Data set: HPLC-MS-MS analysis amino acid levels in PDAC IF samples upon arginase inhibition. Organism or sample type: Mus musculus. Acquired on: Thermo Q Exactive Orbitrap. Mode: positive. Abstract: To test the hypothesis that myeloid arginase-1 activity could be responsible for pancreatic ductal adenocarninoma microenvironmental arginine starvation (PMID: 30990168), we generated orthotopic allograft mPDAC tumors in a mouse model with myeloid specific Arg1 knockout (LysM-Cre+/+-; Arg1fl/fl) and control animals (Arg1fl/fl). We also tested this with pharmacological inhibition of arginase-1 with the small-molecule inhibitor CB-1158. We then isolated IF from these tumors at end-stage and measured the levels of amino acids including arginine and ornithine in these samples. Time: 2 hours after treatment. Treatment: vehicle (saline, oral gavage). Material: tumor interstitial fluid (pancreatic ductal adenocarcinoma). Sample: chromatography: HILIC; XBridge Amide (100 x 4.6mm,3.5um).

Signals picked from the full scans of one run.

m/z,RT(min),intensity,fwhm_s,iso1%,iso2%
230.1389,5.83,5.2e4,22,-,-
416.2672,5.83,4.4e4,10,-,-
225.1888,5.83,4.0e4,68,-,-
93.0649,5.83,3.4e4,29,-,-
442.3523,5.85,2.9e5,9,34,-
279.6466,5.85,1.2e5,11,-,-
460.2940,5.85,1.1e5,10,71,-
84.0573,5.85,1.0e5,82,-,-
317.2108,5.85,4.8e4,14,-,-
96.0555,5.85,4.4e4,53,-,-
225.1957,5.85,3.2e4,19,-,-
124.0834,5.88,2.8e5,10,-,-
302.2143,5.88,2.8e5,9,18,-
288.1598,5.88,1.4e5,10,32,-
335.2212,5.88,1.2e5,19,-,-
492.7711,5.88,9.1e4,10,31,-
267.6465,5.88,8.9e4,7,-,-
482.8086,5.88,8.8e4,7,-,-
124.3342,5.88,7.0e4,9,-,-
436.2812,5.88,5.4e4,7,-,-
462.3214,5.88,4.7e4,10,-,-
297.1655,5.88,4.4e4,7,-,-
98.0712,5.88,4.2e4,94,-,-
134.0712,5.88,4.1e4,38,-,-
82.0417,5.88,4.0e4,112,-,-
160.1159,5.88,4.0e4,26,-,-
438.7802,5.88,4.0e4,9,-,-
144.1746,5.88,4.0e4,6,-,-
405.2094,5.88,3.7e4,55,-,-
468.3438,5.90,4.7e5,7,24,-
440.3362,5.90,4.6e5,7,-,-
342.2634,5.90,4.3e5,9,20,25
339.2405,5.90,2.3e5,6,-,-
300.2893,5.90,2.2e5,9,-,-
250.0933,5.90,1.6e5,13,-,-
400.3411,5.90,1.5e5,7,-,-
304.2993,5.90,1.2e5,13,-,-
423.2139,5.90,1.0e5,13,-,-
284.3307,5.90,9.7e4,11,-,-
323.2665,5.90,9.4e4,6,-,-
479.3343,5.90,8.3e4,4,-,-
272.1965,5.90,7.8e4,7,-,-
370.2579,5.90,7.0e4,14,-,-
286.2122,5.90,6.6e4,7,-,-
104.1069,5.90,5.4e4,26,-,-
377.3447,5.90,5.2e4,14,-,-
324.1676,5.90,4.7e4,9,-,-
310.1522,5.90,4.6e4,7,-,-
60.0810,5.90,4.2e4,11,-,-
470.7560,5.90,4.2e4,7,-,-
333.1439,5.90,4.2e4,14,-,-
129.0657,5.90,3.8e4,76,-,-
389.2719,5.90,3.5e4,19,-,-
161.0918,5.90,3.3e4,23,-,-
300.1988,5.92,6.6e5,7,17,7
416.3363,5.92,4.7e5,7,24,-
340.2474,5.92,1.6e5,7,-,-
438.3206,5.92,1.2e5,10,26,-
410.2663,5.92,8.2e4,7,-,-
490.2904,5.92,8.0e4,6,-,-
240.2318,5.92,7.5e4,9,-,-
261.0734,5.92,3.2e4,23,-,-
245.0994,5.92,3.1e4,23,-,-
166.0973,5.92,2.9e4,40,-,-
440.3129,5.95,4.8e5,7,18,-
414.3207,5.95,2.4e5,7,-,-
492.2486,5.95,1.6e5,7,-,-
328.2477,5.95,1.6e5,7,-,-
330.2494,5.95,1.5e5,9,-,-
476.2756,5.95,1.5e5,9,-,-
477.2448,5.95,9.8e4,9,-,-
456.3157,5.95,6.5e4,7,-,-
298.1851,5.95,5.1e4,10,-,-
433.2191,5.95,5.1e4,10,-,-
290.2325,5.95,4.0e4,20,-,-
240.0275,5.95,4.0e4,17,-,-
389.1927,5.95,3.9e4,10,-,-
417.1536,5.95,3.5e4,6,-,-
316.2477,5.97,7.8e5,7,14,-
425.1695,5.97,5.5e5,10,15,-
218.9430,5.97,4.9e5,17,-,-
463.1254,5.97,2.3e5,7,-,-
234.9169,5.97,2.1e5,27,-,-
182.1901,5.97,2.1e5,7,-,-
146.0187,5.97,2.0e5,30,-,-
434.1801,5.97,1.8e5,7,24,-
412.3050,5.97,1.7e5,6,-,-
447.1516,5.97,1.7e5,7,-,-
265.1310,5.97,1.5e5,10,-,-
388.2686,5.97,1.4e5,16,-,-
382.2580,5.97,1.4e5,7,-,-
452.2768,5.97,1.2e5,10,-,-
230.2476,5.97,1.2e5,13,-,-
483.2223,5.97,1.2e5,11,-,-
365.1565,5.97,1.0e5,13,-,-
455.1096,5.97,8.6e4,6,-,-
390.3209,5.97,8.5e4,12,-,-
409.1826,5.97,8.2e4,20,-,-
372.2735,5.97,7.5e4,11,-,-
316.9196,5.97,7.3e4,14,-,-
194.9455,5.97,7.2e4,7,-,-
300.9458,5.97,7.1e4,13,-,-
370.2693,5.97,6.6e4,6,-,-
266.9301,5.97,6.5e4,9,-,-
183.1126,5.97,6.4e4,17,-,-
250.9562,5.97,6.3e4,7,-,-
337.2367,5.97,6.2e4,17,-,-
161.9926,5.97,5.3e4,19,-,-
178.9715,5.97,5.2e4,7,-,-
319.1147,5.97,5.0e4,13,-,-
181.0186,5.97,5.0e4,27,-,-
497.2350,5.97,4.7e4,13,-,-
139.9145,5.97,4.5e4,10,-,-
260.2217,5.97,4.3e4,16,-,-
303.0349,5.97,4.1e4,6,-,-
284.9720,5.97,4.1e4,20,-,-
432.2794,5.97,4.0e4,20,-,-
118.8299,5.97,3.4e4,6,-,-
388.2536,5.97,3.3e4,20,-,-
138.9382,6.00,3.3e5,29,-,-
214.1411,6.00,3.1e5,7,-,-
445.2667,6.00,2.2e5,10,-,-
409.1964,6.00,2.0e5,9,-,-
388.3051,6.00,1.7e5,7,-,-
282.1907,6.00,1.3e5,7,-,-
186.9951,6.00,1.0e5,16,-,-
277.1044,6.00,9.9e4,12,-,-
230.1151,6.00,9.5e4,7,-,-
249.1571,6.00,8.8e4,10,-,-
321.1304,6.00,8.4e4,13,-,-
220.9412,6.00,7.6e4,24,-,-
276.1990,6.00,7.1e4,6,-,-
288.1778,6.00,7.0e4,10,-,-
269.1260,6.00,6.9e4,9,-,-
233.0783,6.00,6.4e4,14,-,-
253.1520,6.00,6.3e4,6,-,-
443.3216,6.00,5.8e4,6,-,-
354.9854,6.00,5.1e4,9,-,-
400.2907,6.00,5.0e4,6,-,-
344.2271,6.00,4.2e4,17,-,-
200.1453,6.00,4.2e4,13,-,-
281.0532,6.00,4.1e4,6,-,-
374.3622,6.00,3.2e4,10,-,-
121.9695,6.00,3.0e4,22,-,-
289.2231,6.02,5.9e5,9,10,-
453.1669,6.02,4.8e5,7,-,-
432.2372,6.02,2.8e5,7,25,-
415.2105,6.02,2.7e5,7,35,-
434.3118,6.02,2.6e5,9,24,-
386.2894,6.02,2.0e5,7,23,-
259.1763,6.02,1.9e5,9,-,-
303.1199,6.02,1.9e5,7,-,-
266.1959,6.02,1.5e5,12,-,-
231.1700,6.02,1.1e5,9,-,-
338.2318,6.02,9.6e4,7,-,-
127.0501,6.02,7.7e4,10,-,-
394.2888,6.02,7.3e4,10,-,-
431.3470,6.02,6.8e4,6,-,-
429.2955,6.02,5.3e4,10,-,-
398.2406,6.02,5.2e4,10,-,-
301.1869,6.02,5.2e4,10,-,-
376.2585,6.02,3.6e4,27,-,-
207.1238,6.02,3.5e4,20,-,-
276.2165,6.02,3.3e4,13,-,-
246.2061,6.05,5.1e5,14,15,-
153.0900,6.05,2.8e5,17,-,-
274.1833,6.05,2.5e5,7,-,-
445.2324,6.05,2.2e5,7,28,-
384.2738,6.05,1.9e5,7,-,-
168.1130,6.05,1.4e5,10,-,-
154.0861,6.05,1.1e5,10,-,-
174.1851,6.05,1.0e5,6,-,-
155.0869,6.05,8.7e4,19,-,-
480.2773,6.05,7.3e4,12,-,-
286.2484,6.05,6.3e4,12,-,-
274.2375,6.05,6.1e4,20,-,-
232.1905,6.05,3.5e4,10,-,-
285.2281,6.07,5.5e5,10,-,-
197.0395,6.07,4.2e5,13,-,-
172.9723,6.07,3.3e5,9,-,-
188.9461,6.07,2.9e5,10,-,-
239.0788,6.07,2.3e5,9,-,-
312.2164,6.07,1.1e5,10,-,-
314.1747,6.07,1.1e5,6,-,-
232.9932,6.07,8.5e4,9,-,-
156.9983,6.07,7.9e4,9,-,-
217.0194,6.07,7.4e4,10,-,-
275.0676,6.07,6.5e4,7,-,-
177.0656,6.07,5.2e4,9,-,-
261.1306,6.07,4.8e4,7,-,-
230.2111,6.07,3.8e4,13,-,-
305.1565,6.07,3.4e4,7,-,-
225.1956,6.07,3.3e4,12,-,-
125.0901,6.07,3.3e4,23,-,-
127.1229,6.07,3.2e4,40,-,-
158.8430,6.09,3.2e5,12,-,-
156.8451,6.09,3.0e5,12,-,-
140.8711,6.09,1.4e5,12,-,-
142.8691,6.09,1.4e5,12,-,-
154.0497,6.09,1.1e5,12,-,-
198.0104,6.09,7.6e4,24,-,-
360.2737,6.09,6.4e4,10,-,-
160.8411,6.09,5.7e4,12,-,-
190.9443,6.09,4.5e4,7,-,-
175.0476,6.09,4.4e4,6,-,-
113.0345,6.09,4.1e4,11,-,-
155.1541,6.12,3.7e5,7,-,-
358.2581,6.12,1.1e5,9,-,-
181.0199,6.12,8.5e4,22,-,-
463.2298,6.12,8.0e4,7,-,-
376.9317,6.12,7.3e4,24,-,-
251.0483,6.12,7.0e4,10,-,-
360.9579,6.12,6.4e4,16,-,-
243.9577,6.12,6.3e4,10,-,-
241.9597,6.12,5.7e4,10,-,-
147.0762,6.12,5.2e4,14,-,-
486.3274,6.12,5.1e4,6,-,-
160.0966,6.12,4.3e4,19,-,-
161.0919,6.12,3.2e4,9,-,-
168.0653,6.14,6.2e5,10,9,-
310.2008,6.14,5.8e5,9,21,-
299.1385,6.14,4.5e5,12,20,-
287.1250,6.14,4.3e5,7,9,-
369.1069,6.14,2.4e5,7,-,-
367.1048,6.14,1.7e5,9,-,-
214.1588,6.14,1.3e5,7,-,-
353.1329,6.14,1.0e5,7,-,-
200.1643,6.14,7.8e4,13,-,-
325.0805,6.14,6.7e4,7,-,-
479.2476,6.14,6.5e4,6,-,-
300.2162,6.14,5.2e4,6,-,-
336.2159,6.14,4.6e4,7,-,-
241.0928,6.14,3.7e4,6,-,-
369.1205,6.14,3.4e4,7,-,-
150.1122,6.14,3.2e4,6,-,-
398.2737,6.14,2.9e4,6,-,-
479.8063,6.17,7.8e5,7,47,-
122.0811,6.17,6.1e5,45,-,-
170.0810,6.17,3.6e5,10,-,-
490.2705,6.17,3.4e5,9,44,-
457.7937,6.17,2.3e5,9,49,-
329.1489,6.17,2.3e5,13,23,-
468.2565,6.17,1.6e5,9,36,-
150.0548,6.17,1.6e5,10,-,-
389.2040,6.17,8.2e4,6,-,-
389.2178,6.17,8.0e4,6,-,-
487.2342,6.17,7.3e4,9,58,-
482.2848,6.17,6.7e4,10,-,-
124.0239,6.17,5.4e4,20,-,-
167.0814,6.17,4.9e4,12,-,-
101.0932,6.17,4.3e4,6,-,-
460.2721,6.17,3.8e4,7,-,-
476.2132,6.17,3.7e4,7,-,-
184.0619,6.17,3.2e4,11,-,-
181.0150,6.17,3.1e4,36,-,-
498.2221,6.17,3.1e4,7,-,-
117.1134,6.19,3.2e5,17,-,-
262.2010,6.19,2.6e5,19,-,-
116.7936,6.19,2.0e5,7,-,-
387.2017,6.19,1.4e5,13,-,-
243.0981,6.19,1.4e5,9,-,-
124.9996,6.19,7.8e4,7,-,-
301.1178,6.19,7.6e4,11,-,-
245.0994,6.19,6.6e4,9,-,-
263.0313,6.19,5.8e4,9,-,-
121.0503,6.19,4.6e4,6,-,-
422.1948,6.19,4.1e4,17,-,-
216.1592,6.19,3.8e4,11,-,-
217.0494,6.19,3.6e4,10,-,-
388.2686,6.21,6.1e5,7,22,-
409.1978,6.21,5.1e5,6,21,-
206.0772,6.21,3.6e5,19,10,13
240.0652,6.21,2.9e5,17,-,-
335.2212,6.21,2.2e5,7,-,-
218.0333,6.21,1.9e5,14,-,-
332.2425,6.21,1.7e5,6,-,-
393.2244,6.21,1.4e5,9,31,-
166.0512,6.21,1.4e5,22,-,-
472.7986,6.21,1.2e5,7,62,-
224.0876,6.21,9.4e4,14,-,-
494.8108,6.21,8.5e4,7,42,-
226.0475,6.21,8.2e4,14,-,-
181.0366,6.21,6.4e4,23,-,-
491.1470,6.21,6.0e4,7,-,-
317.2101,6.21,5.7e4,9,-,-
240.0274,6.21,5.5e4,11,-,-
261.0735,6.21,4.7e4,10,-,-
254.9108,6.21,4.7e4,20,-,-
202.9939,6.21,4.0e4,48,-,-
142.1225,6.21,3.7e4,101,-,-
167.0735,6.21,3.7e4,7,-,-
245.0423,6.21,3.5e4,19,-,-
75.0557,6.21,3.5e4,93,-,-
223.0520,6.21,3.5e4,14,-,-
203.0316,6.21,3.3e4,10,-,-
420.1915,6.21,3.3e4,9,-,-
286.2009,6.24,3.7e5,9,22,-
183.0612,6.24,2.8e5,23,-,-
185.0211,6.24,2.3e5,23,-,-
423.1531,6.24,8.6e4,6,-,-
476.2278,6.24,5.6e4,9,-,-
480.2121,6.24,5.0e4,6,-,-
241.0254,6.24,4.0e4,13,-,-
319.9816,6.24,3.9e4,9,-,-
358.0120,6.24,3.0e4,9,-,-
176.0915,6.24,3.0e4,9,-,-
150.0582,6.26,3.8e5,10,-,-
188.0139,6.26,2.3e5,9,16,-
315.1334,6.26,2.1e5,10,-,-
339.0170,6.26,1.9e5,16,-,-
180.9782,6.26,1.8e5,22,-,-
172.0400,6.26,1.6e5,10,-,-
242.0525,6.26,1.6e5,16,-,-
225.0717,6.26,1.6e5,16,-,-
184.0453,6.26,9.0e4,17,-,-
181.0217,6.26,8.8e4,22,-,-
182.0257,6.26,7.9e4,22,-,-
429.3176,6.26,7.0e4,6,-,-
206.0272,6.26,6.3e4,26,-,-
323.0392,6.26,5.7e4,19,-,-
197.9604,6.26,5.3e4,22,-,-
379.9925,6.26,4.6e4,14,-,-
180.1593,6.26,4.4e4,25,-,-
456.1319,6.26,4.4e4,7,-,-
238.9873,6.26,3.8e4,14,-,-
186.1487,6.26,3.4e4,7,-,-
254.9606,6.26,3.3e4,17,-,-
128.0705,6.28,5.4e5,13,5,-
145.0970,6.28,5.2e5,10,8,-
278.9553,6.28,4.6e5,23,-,-
196.9521,6.28,4.0e5,23,-,-
294.9289,6.28,3.6e5,24,-,-
202.9690,6.28,2.6e5,10,-,-
297.9907,6.28,2.1e5,20,-,-
333.1438,6.28,2.1e5,11,-,-
208.1112,6.28,1.9e5,7,-,-
262.9817,6.28,1.5e5,9,-,-
122.9642,6.28,9.0e4,29,-,-
86.0599,6.28,8.7e4,13,-,-
139.1228,6.28,8.6e4,14,-,-
354.9407,6.28,8.1e4,19,-,-
296.9270,6.28,7.8e4,9,-,-
111.0440,6.28,6.2e4,9,-,-
338.9666,6.28,5.1e4,19,-,-
214.9626,6.28,4.8e4,19,-,-
371.1002,6.28,4.5e4,13,-,-
409.2202,6.28,4.4e4,7,-,-
436.9438,6.28,4.3e4,14,-,-
270.8847,6.28,4.1e4,9,-,-
256.9735,6.28,3.5e4,13,-,-
230.9163,6.28,3.5e4,33,-,-
412.4254,6.28,3.3e4,9,-,-
316.2338,6.31,1.0e5,7,-,-
140.1078,6.31,7.3e4,54,-,-
393.2467,6.31,6.8e4,9,-,-
440.2457,6.31,6.1e4,6,-,-
426.3207,6.33,3.7e5,7,30,-
418.2112,6.33,1.0e5,7,-,-
478.1964,6.33,8.0e4,10,-,-
296.1366,6.33,6.4e4,7,-,-
180.9298,6.33,4.8e4,10,-,-
164.9559,6.33,4.6e4,10,-,-
249.9222,6.33,4.4e4,15,-,-
146.1580,6.33,4.3e4,7,-,-
219.0131,6.33,4.3e4,13,-,-
280.1627,6.33,4.2e4,7,-,-
316.9964,6.33,3.7e4,16,-,-
402.2372,6.33,3.3e4,6,-,-
184.0565,6.36,7.2e5,17,-,-
154.0973,6.36,6.4e5,9,6,-
382.2710,6.36,2.8e5,9,18,-
185.0509,6.36,1.4e5,9,-,-
384.3940,6.36,8.0e4,9,-,-
217.1042,6.36,6.3e4,33,-,-
140.0817,6.36,6.2e4,14,-,-
365.1564,6.36,5.4e4,32,-,-
186.1122,6.36,4.9e4,17,-,-
142.1590,6.36,4.8e4,7,-,-
143.0296,6.36,3.3e4,12,-,-
170.1286,6.38,3.9e5,30,-,-
236.0219,6.38,3.3e5,13,-,-
379.1273,6.38,3.2e5,7,13,-
81.9878,6.38,2.5e5,55,-,-
319.1633,6.38,1.9e5,6,-,-
163.1327,6.38,1.5e5,23,-,-
154.2152,6.38,1.5e5,26,-,-
194.9954,6.38,1.5e5,12,-,-
217.0161,6.38,1.5e5,15,-,-
170.0922,6.38,1.2e5,10,-,-
262.1056,6.38,1.1e5,6,-,-
396.1538,6.38,1.1e5,7,-,-
244.0888,6.38,1.1e5,13,-,-
288.1777,6.38,1.0e5,9,-,-
277.1043,6.38,9.9e4,17,-,-
175.9895,6.38,7.4e4,15,-,-
321.1587,6.38,6.7e4,6,-,-
201.0312,6.38,6.0e4,13,-,-
146.1590,6.38,5.8e4,16,-,-
97.9912,6.38,5.8e4,37,-,-
417.0832,6.38,5.8e4,7,-,-
